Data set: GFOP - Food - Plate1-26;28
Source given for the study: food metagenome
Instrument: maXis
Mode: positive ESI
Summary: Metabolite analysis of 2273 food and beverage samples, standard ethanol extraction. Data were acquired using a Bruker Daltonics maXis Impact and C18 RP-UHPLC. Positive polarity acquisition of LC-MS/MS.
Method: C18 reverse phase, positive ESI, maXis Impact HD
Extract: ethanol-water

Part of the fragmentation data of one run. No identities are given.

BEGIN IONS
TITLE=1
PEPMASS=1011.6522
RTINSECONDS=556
89.0581 23
131.0667 6
133.0825 76
134.0858 7
175.0916 7
177.1078 41
221.1320 12
283.1679 7
305.2403 6
307.2546 302
308.2583 63
309.2661 15
311.2859 159
312.2892 115
313.2923 26
325.2646 6
351.2781 6
1007.7006 26
1008.7022 24
1009.6337 6
1009.7056 7
1011.6521 999
END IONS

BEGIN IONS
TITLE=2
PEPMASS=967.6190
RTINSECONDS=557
89.0577 16
133.0813 48
177.1059 24
221.1304 5
307.2521 136
308.2555 28
309.2652 8
311.2832 127
312.2867 97
313.2902 17
963.6678 22
964.6710 20
965.6721 6
967.6195 999
END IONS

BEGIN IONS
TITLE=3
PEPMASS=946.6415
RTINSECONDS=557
89.0577 41
133.0814 115
177.1059 54
221.1304 13
307.2523 90
308.2557 18
309.2665 12
311.2835 999
312.2869 194
313.2892 23
355.3083 20
443.3581 13
END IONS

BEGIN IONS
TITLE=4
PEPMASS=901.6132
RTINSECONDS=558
89.0575 36
133.0814 105
177.1060 49
221.1306 11
307.2523 85
308.2555 15
309.2666 11
311.2835 999
312.2869 211
313.2893 24
355.3081 17
443.3577 12
END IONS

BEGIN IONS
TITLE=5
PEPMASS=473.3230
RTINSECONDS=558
89.0576 68
95.0837 46
97.1007 18
109.0991 37
124.0769 19
133.0820 68
135.0764 23
149.1275 39
165.0851 54
307.2510 68
311.2278 21
311.2831 999
312.2867 283
313.2911 21
321.2660 19
323.2836 38
367.3462 47
368.3482 25
455.3912 22
470.4124 49
470.4569 49
471.4249 27
END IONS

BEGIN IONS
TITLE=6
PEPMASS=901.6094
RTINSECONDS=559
89.0572 42
133.0808 112
177.1051 48
221.1297 12
307.2507 95
308.2535 18
309.2646 12
311.2820 999
312.2854 209
313.2875 23
355.3061 15
443.3555 10
END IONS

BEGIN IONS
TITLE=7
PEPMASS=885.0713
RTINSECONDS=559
89.0572 70
133.0808 206
134.0844 14
177.1052 92
195.1157 26
221.1293 18
239.1389 37
245.2164 19
263.2263 23
283.1633 42
289.2407 34
307.2507 999
308.2540 202
309.2594 33
325.2616 19
327.1880 36
333.2656 37
351.2751 46
371.2122 23
880.5698 25
881.5720 295
882.5743 88
END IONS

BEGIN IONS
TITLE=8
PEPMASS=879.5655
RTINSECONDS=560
89.0572 16
133.0809 40
177.1048 17
283.1643 5
307.2505 143
308.2539 24
311.2819 82
312.2854 70
313.2888 15
351.2751 6
875.6146 8
876.6153 10
879.5659 999
END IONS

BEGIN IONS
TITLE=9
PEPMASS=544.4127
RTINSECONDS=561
98.0568 28
99.0643 999
100.0682 60
112.0714 24
165.0841 68
167.0634 15
188.0750 34
189.0828 43
191.0980 21
203.0972 16
307.2485 21
428.3466 66
429.3479 25
454.3606 109
455.3658 42
526.4017 31
527.4105 809
528.4135 323
529.4229 151
530.4271 36
542.4365 25
544.4127 839
END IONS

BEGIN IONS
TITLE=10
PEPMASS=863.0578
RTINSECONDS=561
89.0569 83
95.0826 17
133.0804 226
134.0837 16
177.1046 99
195.1145 28
221.1284 21
239.1382 35
245.2154 20
263.2253 25
283.1626 36
289.2394 39
307.2498 999
308.2530 209
309.2583 32
311.2807 54
312.2841 46
327.1867 29
333.2639 33
351.2749 44
371.2122 18
859.6143 19
END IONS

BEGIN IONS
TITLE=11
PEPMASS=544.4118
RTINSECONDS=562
98.0564 22
99.0642 999
100.0677 68
112.0708 19
165.0837 61
167.0626 16
188.0747 23
189.0823 37
203.0984 18
307.2494 66
308.2531 15
428.3465 69
429.3485 23
431.3320 14
454.3593 66
455.3644 24
526.4024 25
527.4094 839
528.4129 343
529.4200 95
530.4288 22
544.4117 885
END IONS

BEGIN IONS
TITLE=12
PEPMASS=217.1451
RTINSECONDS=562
70.0641 10
72.0779 11
74.0600 43
86.0572 15
88.0719 22
100.0370 11
100.0718 999
101.0741 44
112.0728 25
114.0852 17
126.0852 177
128.1019 12
130.0814 148
142.1177 12
144.0951 57
156.0950 37
199.1339 488
200.1383 38
217.1450 839
END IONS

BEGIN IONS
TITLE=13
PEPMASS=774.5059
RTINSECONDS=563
81.0674 10
89.0568 42
95.0822 21
109.0969 20
121.0961 10
123.1119 14
133.0803 108
137.1268 11
151.1417 11
177.1044 41
245.2150 28
263.2252 32
289.2395 26
307.2494 999
308.2526 227
309.2587 37
311.2808 60
312.2839 65
313.2866 22
325.2590 14
333.2643 18
351.2737 26
END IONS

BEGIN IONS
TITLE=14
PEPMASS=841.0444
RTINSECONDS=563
89.0567 75
95.0824 19
109.0972 15
133.0803 199
134.0840 15
177.1044 78
195.1152 26
221.1283 14
239.1380 31
245.2148 22
263.2258 23
283.1624 32
289.2399 36
307.2495 999
308.2525 203
309.2585 33
325.2587 13
327.1852 26
333.2639 31
337.2946 19
351.2744 42
371.2105 15
END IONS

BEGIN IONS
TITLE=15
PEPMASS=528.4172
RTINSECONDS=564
100.0717 52
165.0835 999
166.0869 112
177.0827 30
179.0988 11
189.0822 81
190.0850 12
205.1127 33
307.2485 27
429.3526 22
453.3522 25
528.4158 109
END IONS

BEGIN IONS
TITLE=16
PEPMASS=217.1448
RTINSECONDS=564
74.0597 27
88.0722 25
98.0914 17
100.0719 999
101.0738 18
102.0854 24
114.0852 22
126.0859 151
127.0859 20
130.0813 119
144.0949 72
156.0945 33
199.1348 453
200.1369 42
215.2482 19
217.1440 807
END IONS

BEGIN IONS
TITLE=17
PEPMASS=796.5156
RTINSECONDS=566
89.0566 64
95.0820 20
109.0966 18
123.1114 14
133.0800 154
177.1037 65
184.0647 36
195.1136 30
239.1376 30
245.2149 22
263.2245 24
283.1618 33
289.2383 33
307.2486 999
308.2521 226
309.2580 36
325.2581 12
327.1853 16
333.2634 27
337.2943 121
338.2972 26
351.2727 38
END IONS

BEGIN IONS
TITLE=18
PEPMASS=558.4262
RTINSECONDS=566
98.0561 59
100.0718 17
102.0865 16
113.0786 999
114.0816 69
126.0855 28
165.0833 107
167.0618 13
188.0740 15
189.0818 21
205.1125 36
292.1784 15
307.2485 49
309.2649 69
428.3444 31
431.3317 18
454.3587 31
540.4163 22
541.4232 500
542.4266 204
543.4304 39
558.4310 991
END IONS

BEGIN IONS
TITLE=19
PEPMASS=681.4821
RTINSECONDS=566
89.0566 38
133.0797 63
177.1034 23
307.2488 128
308.2521 29
311.2797 999
312.2832 227
313.2871 21
339.3100 20
END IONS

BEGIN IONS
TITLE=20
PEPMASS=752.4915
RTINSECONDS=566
81.0676 12
89.0566 46
95.0819 23
109.0968 23
123.1114 18
133.0799 103
137.1266 12
149.1258 11
151.0903 12
151.1401 11
177.1039 41
195.1132 17
245.2139 27
263.2245 31
289.2390 25
305.2336 11
307.2486 999
308.2518 234
309.2575 42
333.2622 18
337.2945 46
351.2713 27
END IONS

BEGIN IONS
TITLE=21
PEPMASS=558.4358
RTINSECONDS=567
98.0579 56
100.0733 16
102.0883 16
113.0805 999
114.0836 74
126.0876 28
165.0858 86
167.0660 16
189.0844 19
203.0996 18
205.1158 39
307.2536 22
309.2691 44
428.3525 30
454.3663 30
469.3889 18
540.4246 22
541.4323 507
542.4352 204
543.4408 39
556.4547 18
558.4390 932
END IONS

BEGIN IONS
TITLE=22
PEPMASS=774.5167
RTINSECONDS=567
89.0581 77
95.0834 22
109.0982 20
123.1136 13
133.0820 174
137.1286 13
177.1071 69
195.1171 31
221.1307 14
239.1415 28
245.2184 28
263.2286 27
283.1659 26
289.2438 31
305.2387 11
307.2536 999
308.2570 218
309.2628 36
327.1906 15
333.2678 22
351.2790 35
774.5162 38
END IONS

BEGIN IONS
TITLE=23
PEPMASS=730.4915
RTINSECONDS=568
81.0685 14
89.0580 62
95.0833 24
109.0983 28
121.0977 15
123.1129 14
131.0665 14
133.0822 162
135.1118 15
137.1286 15
161.1272 14
177.1064 62
195.1167 20
221.1315 14
245.2184 37
263.2289 40
289.2435 21
307.2538 999
308.2568 224
309.2629 40
333.2682 13
351.2783 22
END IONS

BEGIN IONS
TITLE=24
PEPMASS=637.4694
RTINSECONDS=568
81.0689 11
89.0582 60
95.0835 18
102.0646 11
109.0986 19
123.1119 12
133.0828 109
177.1067 36
245.2155 11
263.2258 13
307.2533 367
308.2578 76
309.2669 13
311.2852 999
312.2879 254
313.2921 26
339.3184 13
END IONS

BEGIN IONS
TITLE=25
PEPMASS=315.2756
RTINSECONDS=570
83.0891 39
88.0794 385
97.1041 52
100.0795 999
101.0819 71
112.0789 107
114.0951 81
126.0960 62
151.0810 166
152.0853 29
165.0969 229
166.1001 29
173.1159 46
182.1226 148
189.0970 173
190.0999 23
191.1137 32
203.1124 55
264.1678 350
265.1704 56
276.1670 417
277.1701 70
END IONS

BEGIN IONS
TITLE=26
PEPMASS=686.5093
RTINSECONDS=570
81.0731 19
89.0635 60
95.0893 34
109.1053 30
121.1056 17
123.1210 24
133.0905 117
135.1203 14
137.1365 17
149.1378 13
151.1527 15
161.1378 16
163.1532 13
177.1174 43
245.2339 43
263.2449 36
289.2619 21
307.2723 999
308.2756 241
309.2830 45
351.2992 20
686.5099 27
END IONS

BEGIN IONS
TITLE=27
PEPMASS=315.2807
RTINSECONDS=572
83.0899 45
88.0807 392
97.1067 36
100.0812 999
101.0840 55
111.1231 33
112.0813 133
114.0972 87
126.0974 52
151.0827 154
152.0851 30
165.0988 206
166.1003 29
182.1257 158
189.0992 170
190.1034 35
191.1163 29
203.1159 45
264.1721 302
265.1748 53
276.1717 431
277.1732 60
END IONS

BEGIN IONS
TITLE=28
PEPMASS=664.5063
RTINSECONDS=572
81.0748 22
89.0649 41
95.0908 40
107.0907 14
109.1066 36
121.1072 16
123.1228 24
133.0929 80
135.1227 16
137.1394 17
149.1387 14
151.1549 14
177.1208 27
245.2376 38
263.2486 32
289.2651 16
307.2774 999
308.2808 236
309.2871 45
337.3255 171
338.3299 36
351.3046 16
END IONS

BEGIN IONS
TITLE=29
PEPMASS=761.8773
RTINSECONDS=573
87.0493 32
89.0649 201
95.0907 33
102.0722 28
109.1061 30
124.0868 32
131.0766 31
133.0921 504
134.0950 35
145.0931 38
175.1038 27
177.1208 191
195.1324 39
221.1479 43
239.1598 38
245.2378 37
263.2499 35
283.1878 34
289.2644 24
307.2775 999
308.2804 218
309.2885 43
END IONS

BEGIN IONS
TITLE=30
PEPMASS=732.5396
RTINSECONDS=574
87.0509 27
89.0668 159
95.0927 30
109.1091 29
124.0898 24
131.0795 25
133.0951 387
134.0988 28
145.0954 34
175.1081 20
177.1243 146
195.1358 39
221.1542 29
239.1646 29
245.2427 43
263.2543 40
283.1942 23
289.2727 20
307.2838 999
308.2870 230
309.2953 44
351.3139 20
END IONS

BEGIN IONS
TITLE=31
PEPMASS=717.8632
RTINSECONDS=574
81.0764 26
87.0512 35
89.0666 216
95.0928 45
102.0750 33
109.1093 44
124.0897 40
131.0802 28
133.0952 482
134.0981 33
145.0965 48
155.1099 33
175.1082 29
177.1241 196
195.1358 32
221.1528 37
239.1651 27
245.2429 59
263.2549 51
307.2835 999
308.2874 228
309.2941 51
END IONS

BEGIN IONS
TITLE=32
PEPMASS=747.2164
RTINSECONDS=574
87.0509 35
89.0666 207
95.0930 32
109.1092 31
124.0894 28
131.0793 30
133.0950 468
134.0984 32
145.0963 38
155.1107 22
175.1085 32
177.1237 193
195.1368 57
221.1532 34
239.1644 41
245.2420 46
263.2542 29
283.1937 41
289.2706 23
307.2835 999
308.2871 211
309.2925 37
END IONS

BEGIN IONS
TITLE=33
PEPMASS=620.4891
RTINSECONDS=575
81.0763 23
89.0662 34
95.0925 39
107.0918 13
109.1090 40
121.1094 18
123.1250 29
133.0953 69
135.1251 19
137.1404 19
147.1273 19
161.1435 19
163.1594 14
177.1243 26
245.2420 46
263.2545 40
289.2702 27
307.2829 999
308.2865 238
309.2917 44
351.3124 15
540.0392 14
END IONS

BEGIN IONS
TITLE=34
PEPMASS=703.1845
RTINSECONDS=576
87.0507 40
89.0664 211
95.0925 47
101.0669 31
109.1090 39
121.1090 25
123.1250 25
124.0892 33
131.0791 27
133.0949 441
134.0983 30
135.1257 26
145.0946 47
177.1237 171
195.1351 26
221.1528 35
239.1642 28
245.2413 50
263.2540 47
307.2828 999
308.2865 220
309.2929 44
END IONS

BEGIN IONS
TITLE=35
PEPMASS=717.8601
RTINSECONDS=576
87.0508 42
89.0665 223
95.0931 46
102.0753 24
109.1086 34
124.0893 30
131.0795 26
133.0948 508
134.0981 39
145.0948 36
151.1072 28
175.1074 25
177.1239 169
195.1353 55
221.1520 31
239.1645 44
245.2427 49
263.2524 41
283.1936 35
307.2828 999
308.2866 229
309.2921 40
END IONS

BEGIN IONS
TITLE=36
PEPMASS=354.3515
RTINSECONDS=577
70.0690 17
71.0908 16
81.0755 11
85.1048 10
86.0650 12
88.0803 580
89.0860 15
95.0895 41
109.1061 21
123.1200 21
151.1561 11
165.1018 20
267.2852 10
354.3513 999
END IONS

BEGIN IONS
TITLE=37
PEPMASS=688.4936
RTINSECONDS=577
87.0485 30
89.0645 185
95.0907 41
101.0648 26
109.1065 36
123.1227 25
124.0871 28
131.0762 21
133.0916 350
134.0951 28
145.0924 43
151.1035 21
177.1201 152
195.1307 44
221.1488 26
239.1579 25
245.2368 51
263.2477 44
289.2629 22
307.2761 999
308.2793 228
309.2848 40
END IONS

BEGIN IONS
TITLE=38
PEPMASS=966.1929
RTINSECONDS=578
87.0490 22
89.0645 124
101.0649 20
131.0763 37
133.0917 421
134.0954 29
145.0920 36
175.1041 41
177.1197 222
221.1479 58
239.1584 20
245.2365 30
263.2480 43
265.1750 25
283.1870 22
289.2650 30
307.2761 999
308.2795 214
309.2042 23
309.2839 32
333.2932 27
351.3044 33
END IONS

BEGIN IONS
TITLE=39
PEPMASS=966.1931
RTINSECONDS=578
87.0492 28
89.0645 129
131.0760 32
133.0918 414
134.0954 28
145.0924 33
175.1040 36
177.1199 205
178.1234 19
221.1478 52
239.1584 18
245.2371 30
263.2477 36
265.1751 25
283.1870 22
289.2644 26
307.2761 999
308.2795 210
309.2033 19
309.2849 31
333.2928 23
351.3041 33
END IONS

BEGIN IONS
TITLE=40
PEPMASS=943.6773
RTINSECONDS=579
87.0487 22
89.0644 121
101.0645 18
131.0757 32
133.0918 408
134.0952 28
145.0922 35
175.1035 37
177.1195 211
178.1229 22
221.1476 58
245.2366 32
263.2477 43
265.1750 27
283.1862 19
289.2647 27
307.2759 999
308.2792 223
309.2840 35
327.2149 22
333.2928 24
351.3041 32
END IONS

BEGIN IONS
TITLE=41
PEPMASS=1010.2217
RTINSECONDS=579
87.0487 22
89.0645 126
131.0756 32
133.0917 416
134.0955 28
145.0920 34
175.1042 40
177.1197 215
195.1312 50
221.1478 53
239.1588 48
245.2366 25
263.2473 33
265.1758 24
283.1857 40
289.2639 29
307.2760 999
308.2795 213
309.2849 33
327.2141 31
333.2937 26
351.3044 36
END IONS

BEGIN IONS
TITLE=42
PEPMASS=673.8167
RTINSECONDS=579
81.0738 31
87.0492 32
89.0644 222
95.0903 42
109.1066 46
121.1067 24
123.1222 29
124.0871 25
133.0919 460
134.0951 34
145.0925 47
147.1234 28
151.1039 26
177.1194 154
195.1308 80
221.1470 30
239.1569 43
245.2357 66
263.2486 69
307.2758 999
308.2794 209
309.2862 44
END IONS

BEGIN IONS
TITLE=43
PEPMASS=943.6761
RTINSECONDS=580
87.0490 25
89.0644 123
101.0644 20
131.0759 27
133.0916 380
134.0952 26
145.0919 33
175.1040 33
177.1196 187
178.1232 20
221.1474 48
239.1582 18
245.2360 31
263.2475 37
265.1754 23
283.1869 20
289.2642 25
307.2758 999
308.2792 225
309.2840 33
333.2922 19
351.3042 29
END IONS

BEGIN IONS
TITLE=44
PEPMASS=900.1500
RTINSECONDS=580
87.0486 24
89.0644 132
101.0646 20
131.0756 32
133.0916 408
134.0955 29
145.0918 32
175.1038 37
177.1195 214
178.1229 18
221.1475 54
245.2361 37
263.2479 51
265.1756 24
283.1869 20
289.2645 25
307.2757 999
308.2792 205
309.2841 33
327.2145 19
333.2921 22
351.3043 31
END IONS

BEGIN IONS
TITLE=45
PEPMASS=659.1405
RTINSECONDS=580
81.0744 28
87.0483 32
89.0645 238
95.0901 60
101.0641 27
109.1061 51
123.1221 30
131.0769 26
133.0916 407
134.0953 38
145.0930 54
147.1244 35
151.1048 30
175.1033 30
177.1199 162
195.1299 74
239.1601 42
245.2374 71
263.2465 53
307.2759 999
308.2786 217
309.2848 42
END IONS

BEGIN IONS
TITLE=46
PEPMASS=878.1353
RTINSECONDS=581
87.0489 24
89.0643 132
101.0650 21
131.0757 32
133.0916 427
134.0950 28
145.0917 36
175.1038 34
177.1197 204
178.1234 19
221.1471 53
245.2371 39
263.2480 54
265.1744 24
283.1866 20
289.2649 28
307.2759 999
308.2795 202
309.2044 18
309.2849 35
333.2923 19
351.3045 28
END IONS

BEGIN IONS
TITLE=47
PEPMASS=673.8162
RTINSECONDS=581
87.0485 31
89.0644 228
95.0896 44
102.0743 30
109.1052 60
124.0866 40
133.0921 458
134.0971 30
135.1236 32
145.0925 28
151.1016 33
155.1060 25
163.1551 30
177.1196 185
178.1253 30
195.1325 71
239.1575 58
245.2342 61
263.2487 31
307.2758 999
308.2800 239
309.2837 47
END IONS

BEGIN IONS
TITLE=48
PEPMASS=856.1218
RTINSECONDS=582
87.0488 21
89.0645 125
101.0650 23
109.1058 19
131.0761 32
133.0916 404
134.0950 26
145.0919 35
175.1043 34
177.1196 197
215.1368 18
221.1469 48
245.2363 45
263.2481 54
265.1758 22
283.1870 19
289.2640 26
307.2758 999
308.2791 204
309.2848 35
333.2928 18
351.3036 28
END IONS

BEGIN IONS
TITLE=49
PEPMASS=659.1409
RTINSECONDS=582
89.0648 212
95.0910 85
101.0651 28
109.1077 34
123.1222 44
124.0865 31
133.0910 371
145.0941 37
151.1039 28
155.1074 28
175.1555 36
177.1191 155
195.1305 68
217.1612 31
221.1476 42
227.1472 29
239.1573 33
245.2351 63
263.2481 46
307.2758 999
308.2805 210
309.2827 40
END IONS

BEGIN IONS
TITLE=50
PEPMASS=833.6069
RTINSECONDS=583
87.0488 23
89.0645 133
95.0904 20
101.0652 25
109.1062 23
123.1219 19
131.0758 28
133.0917 400
134.0950 33
145.0923 42
163.1550 19
175.1023 30
177.1198 214
189.1212 18
221.1481 51
245.2368 50
263.2480 56
289.2643 22
307.2760 999
308.2793 216
309.2857 29
351.3031 26
END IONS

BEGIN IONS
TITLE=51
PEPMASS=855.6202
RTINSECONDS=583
87.0487 22
89.0644 136
95.0900 20
101.0644 20
109.1064 20
131.0759 27
133.0915 386
134.0951 25
145.0916 38
175.1036 28
177.1195 180
178.1229 18
221.1470 42
245.2365 43
263.2474 56
265.1751 19
289.2644 21
307.2757 999
308.2791 225
309.2848 36
327.2153 17
351.3039 25
END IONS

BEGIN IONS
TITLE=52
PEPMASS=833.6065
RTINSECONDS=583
87.0486 19
89.0645 115
95.0905 21
101.0645 18
109.1063 19
131.0762 28
133.0914 381
134.0954 26
145.0920 36
175.1035 25
177.1194 183
215.1373 18
221.1474 44
239.1580 18
245.2366 44
263.2475 64
265.1761 23
289.2649 22
307.2757 999
308.2794 218
309.2835 35
351.3045 23
END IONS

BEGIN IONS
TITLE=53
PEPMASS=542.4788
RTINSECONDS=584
99.0721 16
102.0957 13
109.1067 10
114.0966 166
115.1001 12
137.1022 11
165.0977 999
166.1017 123
167.1025 11
189.0983 113
190.1032 11
191.1142 28
205.1307 28
307.2758 39
429.3905 22
453.3898 31
455.4064 31
527.4525 17
542.4782 223
END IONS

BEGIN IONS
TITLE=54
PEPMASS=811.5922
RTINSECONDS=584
87.0488 22
89.0644 134
95.0902 22
101.0643 25
109.1065 25
123.1215 20
131.0755 25
133.0916 378
134.0940 23
145.0925 35
175.1040 24
177.1193 192
221.1472 44
245.2366 57
263.2472 57
265.1749 19
283.1878 20
289.2646 21
307.2755 999
308.2791 245
309.2844 37
351.3040 24
END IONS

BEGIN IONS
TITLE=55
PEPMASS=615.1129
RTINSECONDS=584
81.0744 52
89.0645 245
95.0909 101
101.0654 35
109.1066 57
121.1068 36
123.1239 32
133.0915 529
134.0950 34
135.1223 42
145.0905 73
149.1383 42
151.1023 65
161.1389 37
177.1189 151
195.1308 69
239.1604 31
245.2386 60
263.2470 118
307.2751 999
308.2793 156
309.2848 52
END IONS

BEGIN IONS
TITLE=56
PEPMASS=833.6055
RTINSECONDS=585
87.0490 25
89.0643 126
95.0904 23
101.0645 21
109.1060 23
123.1220 21
131.0760 24
133.0915 367
134.0947 26
145.0922 36
175.1034 26
177.1193 175
178.1230 18
221.1472 41
245.2358 48
263.2473 54
265.1746 18
289.2640 22
307.2753 999
308.2791 224
309.2841 39
351.3038 20
END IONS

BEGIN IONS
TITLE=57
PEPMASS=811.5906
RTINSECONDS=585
87.0484 21
89.0642 116
95.0901 24
101.0644 20
109.1060 21
123.1218 17
131.0755 21
133.0915 378
134.0948 30
145.0916 39
175.1041 26
177.1193 171
221.1473 45
245.2363 55
263.2474 69
265.1758 18
283.1855 18
289.2649 20
307.2756 999
308.2790 230
309.2840 43
351.3047 20
END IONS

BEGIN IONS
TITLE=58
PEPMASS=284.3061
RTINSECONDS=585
84.0855 69
266.2945 142
267.2988 26
284.3065 999
END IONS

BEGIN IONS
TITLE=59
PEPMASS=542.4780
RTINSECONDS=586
99.0719 18
102.0959 16
114.0963 148
115.1001 17
126.0964 12
165.0978 999
166.1009 107
189.0986 115
190.1004 11
191.1131 25
205.1300 32
307.2747 28
429.3900 22
453.3911 29
454.3946 14
455.4059 35
456.4120 12
527.4544 16
542.4783 226
END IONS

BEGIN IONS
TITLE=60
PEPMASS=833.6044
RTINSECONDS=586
87.0487 24
89.0641 119
95.0900 25
101.0645 18
109.1057 22
123.1221 19
131.0759 23
133.0914 321
134.0947 22
145.0921 31
175.1039 24
177.1190 150
178.1223 16
189.1198 15
221.1470 34
245.2351 44
263.2473 46
289.2641 17
307.2750 999
308.2783 218
309.2834 34
351.3025 16
END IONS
